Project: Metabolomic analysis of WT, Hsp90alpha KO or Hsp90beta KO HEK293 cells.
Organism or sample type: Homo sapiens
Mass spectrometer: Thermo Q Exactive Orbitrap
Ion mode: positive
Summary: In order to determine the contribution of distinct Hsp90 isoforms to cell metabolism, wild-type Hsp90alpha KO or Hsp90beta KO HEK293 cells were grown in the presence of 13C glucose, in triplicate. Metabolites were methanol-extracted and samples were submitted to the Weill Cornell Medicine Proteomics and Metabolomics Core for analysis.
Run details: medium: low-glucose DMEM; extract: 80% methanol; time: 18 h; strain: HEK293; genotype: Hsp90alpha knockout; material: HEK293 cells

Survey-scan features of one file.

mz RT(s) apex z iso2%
336.894 751 3.1e5 - -
327.069 751 9.0e4 1 -
300.084 751 7.7e4 - -
551.901 751 5.3e4 - -
573.820 751 4.4e4 - -
195.977 752 5.0e4 - -
243.026 753 3.6e5 1 -
200.032 753 1.4e5 - -
346.040 753 7.3e4 - -
262.139 753 5.7e4 - -
653.786 753 3.8e4 - -
145.049 753 3.6e4 - -
514.836 753 3.3e4 - -
269.072 753 3.0e4 - -
203.150 754 2.0e5 - -
260.053 754 1.3e5 - -
492.008 754 1.3e5 - -
266.073 754 1.1e5 - -
278.063 754 1.0e5 - -
451.167 754 7.9e4 - -
115.049 754 4.3e4 - -
246.036 754 4.2e4 - -
263.052 754 3.5e4 - -
434.886 754 3.0e4 - -
150.067 756 3.3e5 - -
249.046 756 3.2e5 - -
441.110 756 6.3e4 - -
658.740 756 5.1e4 - -
355.091 756 3.2e4 - -
207.159 756 3.0e4 - -
206.066 757 7.4e4 - -
578.775 757 3.2e4 - -
310.097 758 7.7e4 - -
208.073 758 6.7e4 - -
322.070 758 4.6e4 - -
290.145 758 4.5e4 - -
284.083 759 1.1e5 - -
102.131 759 3.4e4 - -
233.655 759 2.8e4 - -
333.086 761 4.8e4 - -
